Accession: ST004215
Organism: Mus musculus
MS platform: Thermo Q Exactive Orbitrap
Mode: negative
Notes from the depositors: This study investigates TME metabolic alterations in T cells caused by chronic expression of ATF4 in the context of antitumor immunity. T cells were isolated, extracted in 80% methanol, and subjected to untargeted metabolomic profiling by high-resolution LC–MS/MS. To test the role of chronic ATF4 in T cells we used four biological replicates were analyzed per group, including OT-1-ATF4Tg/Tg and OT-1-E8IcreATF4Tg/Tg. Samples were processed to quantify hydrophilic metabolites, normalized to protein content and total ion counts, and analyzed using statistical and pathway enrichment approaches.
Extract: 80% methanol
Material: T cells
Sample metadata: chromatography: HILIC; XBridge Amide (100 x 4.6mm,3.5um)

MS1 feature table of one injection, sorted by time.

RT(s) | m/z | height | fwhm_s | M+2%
224 | 748.5347 | 3.0e5 | 7 | -
224 | 209.1547 | 1.4e5 | 8 | -
224 | 229.1808 | 5.6e4 | 7 | -
224 | 794.5487 | 5.4e4 | 7 | -
224 | 208.0728 | 4.4e4 | 19 | -
225 | 110.9757 | 4.5e5 | 7 | -
225 | 750.5497 | 3.5e5 | 10 | 17
225 | 316.1404 | 2.2e5 | 7 | -
225 | 804.6174 | 1.4e5 | 13 | -
225 | 804.5803 | 1.2e5 | 7 | -
225 | 801.5819 | 8.1e4 | 7 | -
225 | 832.6118 | 3.5e4 | 7 | -
227 | 353.0492 | 4.4e5 | 8 | -
227 | 163.0766 | 3.3e5 | 12 | -
227 | 738.5114 | 3.3e5 | 7 | -
227 | 762.5375 | 2.1e5 | 5 | -
227 | 126.9360 | 1.9e5 | 7 | -
227 | 128.9331 | 1.1e5 | 8 | -
227 | 227.0565 | 8.1e4 | 10 | -
227 | 401.0880 | 6.5e4 | 8 | -
227 | 240.0644 | 4.3e4 | 7 | -
227 | 141.0921 | 3.9e4 | 34 | -
229 | 716.5268 | 3.6e5 | 7 | -
229 | 129.0921 | 2.6e5 | 10 | -
229 | 700.5324 | 2.5e5 | 7 | -
229 | 742.5424 | 2.3e5 | 7 | -
229 | 714.5112 | 1.8e5 | 5 | -
229 | 736.5184 | 1.5e5 | 5 | -
229 | 220.0489 | 1.2e5 | 7 | -
229 | 744.5553 | 1.2e5 | 7 | -
229 | 159.9654 | 1.0e5 | 42 | -
229 | 63.9925 | 8.3e4 | 7 | -
229 | 265.0748 | 6.9e4 | 12 | -
230 | 885.5562 | 4.5e5 | 5 | -
230 | 357.1557 | 4.4e5 | 5 | -
230 | 498.2894 | 4.2e5 | 5 | -
230 | 265.1081 | 3.8e5 | 7 | -
230 | 185.1183 | 2.9e5 | 12 | -
230 | 297.1345 | 2.5e5 | 7 | -
230 | 857.5260 | 2.4e5 | 7 | -
230 | 883.5404 | 2.3e5 | 7 | -
230 | 836.5499 | 2.2e5 | 5 | -
230 | 788.5513 | 2.1e5 | 10 | -
230 | 834.5322 | 2.0e5 | 5 | -
230 | 835.5369 | 2.0e5 | 5 | -
230 | 761.5873 | 2.0e5 | 12 | -
230 | 360.1302 | 1.9e5 | 5 | -
230 | 838.5670 | 1.8e5 | 5 | -
230 | 760.5191 | 1.7e5 | 5 | -
230 | 201.1133 | 1.6e5 | 12 | -
230 | 810.5339 | 1.6e5 | 5 | -
230 | 149.0609 | 1.5e5 | 8 | -
230 | 124.9841 | 1.3e5 | 7 | -
230 | 213.0410 | 1.2e5 | 7 | -
230 | 235.0976 | 1.2e5 | 7 | -
230 | 270.2075 | 1.2e5 | 12 | -
230 | 287.2229 | 1.1e5 | 7 | -
230 | 219.1026 | 1.0e5 | 8 | -
230 | 336.1279 | 1.0e5 | 7 | -
230 | 215.1652 | 8.0e4 | 10 | -
230 | 312.1091 | 7.5e4 | 7 | -
230 | 172.0616 | 7.4e4 | 17 | -
230 | 241.1445 | 7.1e4 | 25 | -
230 | 213.1134 | 6.8e4 | 15 | -
230 | 139.0765 | 6.5e4 | 7 | -
230 | 309.1344 | 5.7e4 | 8 | -
230 | 245.1393 | 5.6e4 | 17 | -
230 | 197.1185 | 5.1e4 | 17 | -
230 | 127.0765 | 5.0e4 | 28 | -
230 | 241.1081 | 4.4e4 | 28 | -
230 | 193.0712 | 4.3e4 | 175 | -
230 | 217.1081 | 3.7e4 | 23 | -
232 | 599.3210 | 2.4e5 | 7 | -
232 | 187.1340 | 2.3e5 | 10 | -
232 | 173.1184 | 2.2e5 | 8 | -
232 | 115.0764 | 2.0e5 | 27 | -
232 | 159.1027 | 1.7e5 | 13 | -
232 | 145.0870 | 1.5e5 | 35 | -
232 | 448.3071 | 1.4e5 | 7 | -
232 | 597.3051 | 1.3e5 | 7 | -
232 | 571.2900 | 1.2e5 | 7 | -
232 | 183.1027 | 9.8e4 | 22 | -
232 | 285.2072 | 8.8e4 | 18 | -
232 | 227.1289 | 7.4e4 | 12 | -
232 | 343.2129 | 7.0e4 | 7 | -
232 | 201.1497 | 6.1e4 | 13 | -
232 | 243.1237 | 4.8e4 | 17 | -
232 | 362.1096 | 3.9e4 | 10 | -
232 | 271.1190 | 3.6e4 | 17 | -
232 | 146.0822 | 3.4e4 | 46 | -
232 | 119.0393 | 3.3e4 | 10 | -
232 | 200.1292 | 2.9e4 | 32 | -
234 | 228.1604 | 2.5e5 | 10 | -
234 | 130.0822 | 1.9e5 | 13 | -
234 | 181.0143 | 7.0e4 | 8 | -
234 | 215.0925 | 6.8e4 | 29 | -
234 | 221.1394 | 5.2e4 | 23 | -
234 | 142.0873 | 4.7e4 | 66 | -
234 | 61.9370 | 2.5e4 | 17 | -
234 | 82.0301 | 2.3e4 | 12 | -
